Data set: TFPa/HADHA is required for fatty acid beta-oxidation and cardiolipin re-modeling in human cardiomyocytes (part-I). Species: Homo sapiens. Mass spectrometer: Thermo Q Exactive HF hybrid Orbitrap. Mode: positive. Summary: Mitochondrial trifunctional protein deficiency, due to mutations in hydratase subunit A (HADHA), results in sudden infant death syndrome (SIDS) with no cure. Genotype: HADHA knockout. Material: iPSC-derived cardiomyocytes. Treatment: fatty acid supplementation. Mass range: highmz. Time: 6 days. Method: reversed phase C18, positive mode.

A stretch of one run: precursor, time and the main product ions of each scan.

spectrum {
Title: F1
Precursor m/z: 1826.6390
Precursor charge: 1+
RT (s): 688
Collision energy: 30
70.4026|6%
95.0857|5%
100.3714|6%
118.5284|6%
138.6987|6%
304.2227|16%
313.1240|6%
655.5558|9%
885.7832|8%
886.7934|8%
911.8093|59%
912.8034|63%
937.8207|100%
938.8259|90%
963.8324|36%
964.8375|36%
984.2427|6%
1201.5709|7%
}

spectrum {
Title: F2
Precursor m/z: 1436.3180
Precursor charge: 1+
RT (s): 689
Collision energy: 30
97.0796|8%
297.0846|8%
304.2070|39%
361.3077|100%
362.3125|18%
449.3252|8%
482.7619|10%
786.7153|8%
1407.2297|9%
}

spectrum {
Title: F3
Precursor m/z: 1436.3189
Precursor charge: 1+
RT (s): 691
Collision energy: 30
230.7771|5%
304.2045|29%
361.3073|100%
362.3108|29%
371.7937|6%
397.8701|5%
512.8444|7%
729.6503|8%
858.7783|6%
969.9344|5%
1336.3925|6%
1373.5133|5%
}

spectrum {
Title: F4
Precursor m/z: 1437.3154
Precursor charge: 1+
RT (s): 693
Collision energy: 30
81.0691|5%
95.0855|2%
135.1167|1%
147.1170|3%
161.1327|1%
175.1486|1%
304.2201|4%
361.3077|24%
362.3130|7%
369.3527|3%
729.6516|97%
730.6552|100%
}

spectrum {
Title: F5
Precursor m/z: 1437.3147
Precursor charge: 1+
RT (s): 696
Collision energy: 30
81.0689|3%
95.0858|1%
109.1010|1%
135.1168|2%
147.1168|2%
161.1319|1%
304.1860|2%
304.2256|3%
361.3077|19%
362.3104|7%
369.3524|1%
729.6519|96%
729.7637|1%
729.8069|1%
730.6547|100%
}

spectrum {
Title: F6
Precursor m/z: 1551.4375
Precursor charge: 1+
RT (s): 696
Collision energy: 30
71.3242|13%
76.0904|16%
78.8516|14%
90.8984|16%
118.6860|14%
167.0840|15%
183.7460|14%
304.2230|64%
666.2447|16%
686.8616|14%
712.7191|31%
843.7726|100%
844.7719|84%
}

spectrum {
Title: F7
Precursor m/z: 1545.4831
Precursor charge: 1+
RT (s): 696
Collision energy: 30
71.6984|31%
81.2993|34%
95.4747|33%
105.6560|38%
119.3738|31%
155.9448|32%
304.1931|100%
304.2324|59%
348.0197|31%
462.3745|34%
711.0317|42%
837.4023|36%
1215.9257|36%
}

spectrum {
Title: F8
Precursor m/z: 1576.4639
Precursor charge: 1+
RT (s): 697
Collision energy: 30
74.3879|20%
110.6655|20%
126.8584|20%
304.2066|100%
320.4095|22%
416.3263|19%
711.0020|28%
869.7839|95%
870.7919|92%
}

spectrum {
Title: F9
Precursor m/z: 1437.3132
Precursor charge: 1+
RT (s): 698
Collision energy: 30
81.0690|3%
147.1173|1%
161.1321|2%
304.2023|4%
361.3072|19%
362.3119|4%
369.3535|2%
729.6520|99%
729.8104|1%
730.6550|100%
730.7808|1%
}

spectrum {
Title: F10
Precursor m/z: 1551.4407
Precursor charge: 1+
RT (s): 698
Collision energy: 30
96.3440|9%
166.5538|10%
277.7669|13%
304.2138|60%
603.9719|10%
771.3210|12%
843.7709|95%
844.7797|100%
924.2696|13%
1187.0858|12%
1275.4109|11%
1293.1804|12%
}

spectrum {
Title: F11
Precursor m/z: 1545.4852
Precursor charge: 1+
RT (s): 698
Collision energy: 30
72.2081|18%
72.6302|20%
79.1026|20%
87.1229|20%
97.3585|17%
114.4607|17%
128.4220|17%
134.9780|17%
304.2036|100%
}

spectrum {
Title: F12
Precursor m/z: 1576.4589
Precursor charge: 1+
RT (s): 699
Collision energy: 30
144.6718|18%
304.2091|100%
322.3372|18%
851.3832|19%
869.7866|64%
870.7941|82%
1056.2302|20%
}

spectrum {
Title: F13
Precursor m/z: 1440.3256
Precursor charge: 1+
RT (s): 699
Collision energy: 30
75.9894|16%
113.9774|15%
135.9548|14%
304.1986|79%
304.2363|26%
317.3254|15%
711.0673|29%
713.1584|20%
730.6554|81%
731.6539|100%
732.6571|68%
914.7676|15%
981.0975|16%
1097.3822|18%
1241.7416|17%
}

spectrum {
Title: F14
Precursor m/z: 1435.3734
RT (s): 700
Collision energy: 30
83.9625|11%
147.1175|14%
182.7921|12%
183.1177|13%
236.8671|13%
304.1854|24%
304.2249|52%
369.3525|66%
370.3537|100%
371.3576|29%
372.7827|14%
}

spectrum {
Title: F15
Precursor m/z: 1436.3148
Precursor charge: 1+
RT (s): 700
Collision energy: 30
81.0689|4%
161.1320|1%
304.2012|4%
361.3077|17%
362.3112|5%
369.3536|1%
711.0268|1%
729.4999|2%
729.6522|97%
729.7776|1%
729.8075|1%
730.6551|100%
730.7585|1%
}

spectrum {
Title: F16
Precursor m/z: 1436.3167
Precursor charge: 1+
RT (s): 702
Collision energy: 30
81.0693|2%
147.1162|3%
257.8120|2%
304.2095|13%
361.3073|23%
711.0081|3%
729.6525|88%
730.6550|100%
914.6171|2%
998.7465|3%
1165.5062|3%
1230.6921|2%
1406.7322|3%
}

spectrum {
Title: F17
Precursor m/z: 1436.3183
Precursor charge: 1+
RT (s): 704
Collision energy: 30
95.1342|3%
145.8729|3%
179.0980|4%
304.2257|8%
361.3059|15%
701.1102|4%
729.6530|94%
730.5161|5%
730.6540|100%
884.5963|4%
890.1526|4%
1112.2605|3%
}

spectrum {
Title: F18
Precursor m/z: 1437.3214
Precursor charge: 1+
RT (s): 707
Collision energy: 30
178.0369|14%
215.0645|13%
304.2082|74%
361.3077|16%
729.6540|100%
730.6592|99%
}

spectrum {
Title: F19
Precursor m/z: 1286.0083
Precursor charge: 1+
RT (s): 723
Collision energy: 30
91.0934|1%
101.9587|2%
124.1329|1%
142.8846|3%
158.0428|1%
304.2176|6%
696.2702|1%
711.0952|2%
917.6633|62%
1286.0060|100%
}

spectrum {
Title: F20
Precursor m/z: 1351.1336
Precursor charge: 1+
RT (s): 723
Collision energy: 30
88.1121|100%
304.2202|19%
384.6519|5%
711.1606|6%
}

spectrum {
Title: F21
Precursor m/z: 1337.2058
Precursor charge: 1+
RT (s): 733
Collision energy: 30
91.6259|2%
167.5977|3%
304.2219|10%
586.9480|3%
1337.2104|100%
}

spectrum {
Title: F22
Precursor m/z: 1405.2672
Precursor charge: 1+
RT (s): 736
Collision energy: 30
74.0950|3%
156.1349|4%
179.0060|3%
293.7387|3%
304.1975|13%
421.8814|3%
571.3535|3%
1405.2722|100%
}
